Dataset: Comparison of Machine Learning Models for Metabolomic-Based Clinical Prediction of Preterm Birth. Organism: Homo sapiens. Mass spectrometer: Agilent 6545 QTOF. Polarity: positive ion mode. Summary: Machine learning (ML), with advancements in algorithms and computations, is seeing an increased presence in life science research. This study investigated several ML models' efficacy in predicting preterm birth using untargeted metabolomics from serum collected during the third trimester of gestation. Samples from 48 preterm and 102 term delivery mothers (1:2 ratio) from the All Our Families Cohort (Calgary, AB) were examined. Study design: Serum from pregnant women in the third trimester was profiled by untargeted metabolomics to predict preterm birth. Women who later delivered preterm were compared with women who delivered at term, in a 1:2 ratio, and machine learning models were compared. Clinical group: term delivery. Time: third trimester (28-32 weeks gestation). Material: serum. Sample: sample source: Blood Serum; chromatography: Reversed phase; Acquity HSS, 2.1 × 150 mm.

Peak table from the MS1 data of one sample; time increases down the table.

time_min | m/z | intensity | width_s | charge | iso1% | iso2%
3.68 | 413.214 | 2.3e3 | 5 | 1 | 21 | -
3.68 | 219.082 | 9.1e2 | 3 | - | - | -
3.69 | 255.170 | 3.1e3 | 3 | 1 | 17 | -
3.69 | 158.096 | 2.5e3 | 5 | 1 | 15 | -
3.70 | 303.140 | 3.4e3 | 4 | 1 | 16 | -
3.70 | 184.097 | 2.6e3 | 3 | - | - | -
3.70 | 344.157 | 1.0e3 | 4 | - | - | -
3.70 | 393.197 | 9.0e2 | 10 | - | - | -
3.71 | 238.104 | 1.3e3 | 4 | - | - | -
3.71 | 283.172 | 1.3e3 | 3 | - | - | -
3.71 | 161.065 | 1.2e3 | 3 | - | - | -
3.71 | 300.200 | 1.0e3 | 4 | - | - | -
3.71 | 287.158 | 8.0e2 | 5 | - | - | -
3.72 | 217.099 | 2.9e3 | 3 | 1 | 17 | -
3.72 | 131.001 | 8.9e2 | 11 | - | - | -
3.72 | 209.137 | 3.2e3 | 3 | - | - | -
3.72 | 137.559 | 1.4e3 | 3 | - | - | -
3.73 | 130.030 | 2.6e3 | 4 | - | - | -
3.73 | 206.088 | 1.8e3 | 3 | - | - | -
3.73 | 136.046 | 1.4e3 | 4 | - | - | -
3.73 | 167.078 | 1.2e3 | 3 | - | - | -
3.73 | 109.517 | 1.1e3 | 3 | - | - | -
3.73 | 216.606 | 1.1e3 | 2 | - | - | -
3.73 | 81.520 | 1.0e3 | 9 | - | - | -
3.73 | 122.545 | 9.2e2 | 5 | - | - | -
3.73 | 122.044 | 5.9e3 | 4 | - | - | -
3.73 | 180.578 | 5.8e3 | 3 | - | - | -
3.73 | 160.064 | 5.4e3 | 3 | 2 | 17 | -
3.73 | 230.106 | 4.6e3 | 2 | 2 | 28 | -
3.73 | 131.049 | 4.5e3 | 4 | - | - | -
3.73 | 102.032 | 2.9e3 | 4 | - | - | -
3.73 | 99.080 | 1.8e3 | 4 | - | - | -
3.73 | 114.055 | 1.5e3 | 4 | - | - | -
3.73 | 242.033 | 1.4e3 | 4 | - | - | -
3.73 | 142.555 | 1.3e3 | 2 | - | - | -
3.73 | 151.059 | 1.3e3 | 3 | - | - | -
3.73 | 300.147 | 9.8e2 | 2 | - | - | -
3.73 | 112.075 | 7.8e2 | 4 | - | - | -
3.73 | 281.174 | 7.5e2 | 2 | - | - | -
3.74 | 110.536 | 2.4e3 | 5 | - | - | -
3.74 | 464.235 | 1.0e3 | 4 | - | - | -
3.74 | 240.120 | 5.4e3 | 4 | - | - | -
3.74 | 207.062 | 3.1e3 | 7 | - | - | -
3.74 | 169.086 | 1.8e3 | 3 | - | - | -
3.74 | 249.070 | 1.4e3 | 4 | - | - | -
3.74 | 187.096 | 1.2e3 | 9 | - | - | -
3.74 | 127.041 | 1.0e3 | 4 | - | - | -
3.74 | 90.022 | 9.3e2 | 5 | - | - | -
3.74 | 335.157 | 8.3e2 | 6 | - | - | -
3.74 | 243.054 | 7.7e2 | 4 | - | - | -
3.75 | 193.094 | 3.1e3 | 4 | - | - | -
3.75 | 200.089 | 2.4e3 | 3 | - | - | -
3.75 | 133.538 | 7.4e2 | 9 | - | - | -
3.75 | 205.102 | 7.3e2 | 3 | - | - | -
3.75 | 653.361 | 2.1e3 | 4 | 1 | 41 | -
3.76 | 206.117 | 8.8e2 | 4 | - | - | -
3.76 | 352.222 | 7.3e2 | 3 | - | - | -
3.76 | 245.099 | 6.2e3 | 4 | 1 | 10 | -
3.76 | 252.133 | 1.7e3 | 3 | - | - | -
3.76 | 184.058 | 8.3e2 | 4 | - | - | -
3.76 | 269.137 | 7.7e2 | 14 | - | - | -
3.77 | 226.112 | 2.7e3 | 12 | - | - | -
3.77 | 330.178 | 2.2e3 | 3 | - | - | -
3.78 | 140.107 | 1.7e3 | 3 | - | - | -
3.78 | 129.102 | 1.4e3 | 4 | - | - | -
3.78 | 283.166 | 7.9e2 | 4 | - | - | -
3.78 | 155.106 | 3.1e3 | 4 | - | - | -
3.78 | 319.134 | 2.6e3 | 4 | 1 | 12 | -
3.78 | 239.138 | 9.8e2 | 6 | - | - | -
3.78 | 257.045 | 7.3e2 | 4 | - | - | -
3.79 | 359.166 | 4.8e3 | 4 | 1 | 12 | -
3.79 | 233.126 | 3.5e3 | 3 | 1 | 12 | -
3.79 | 343.031 | 3.1e3 | 3 | 1 | 11 | -
3.80 | 144.102 | 3.2e3 | 3 | - | - | -
3.80 | 804.434 | 1.4e3 | 3 | 1 | 41 | -
3.80 | 299.108 | 8.8e2 | 5 | - | - | -
3.80 | 229.068 | 7.2e2 | 4 | - | - | -
3.80 | 171.112 | 4.2e3 | 4 | 1 | 11 | 9
3.80 | 239.088 | 2.4e3 | 9 | - | - | -
3.80 | 125.107 | 2.1e3 | 3 | - | - | -
3.80 | 101.950 | 1.4e3 | 63 | - | - | -
3.80 | 167.106 | 7.8e2 | 15 | - | - | -
3.80 | 388.182 | 7.3e2 | 6 | - | - | -
3.81 | 432.209 | 9.5e2 | 4 | - | - | -
3.81 | 430.230 | 6.1e3 | 12 | - | - | -
3.81 | 617.313 | 2.5e3 | 8 | 1 | 28 | -
3.81 | 165.091 | 9.5e2 | 5 | - | - | -
3.81 | 410.226 | 7.4e2 | 3 | - | - | -
3.82 | 178.083 | 2.3e3 | 4 | - | - | -
3.82 | 293.098 | 1.0e3 | 7 | - | - | -
3.83 | 271.114 | 2.6e3 | 10 | - | - | -
3.83 | 102.091 | 2.5e3 | 4 | - | - | -
3.83 | 142.976 | 1.0e3 | 47 | - | - | -
3.83 | 160.169 | 1.8e3 | 4 | - | - | -
3.83 | 139.075 | 1.5e3 | 6 | - | - | -
3.83 | 168.063 | 7.8e2 | 3 | - | - | -
3.84 | 151.074 | 1.2e3 | 7 | - | - | -
3.84 | 520.260 | 9.5e2 | 6 | - | - | -
3.84 | 113.025 | 8.0e2 | 5 | - | - | -
3.84 | 248.127 | 7.9e2 | 4 | - | - | -
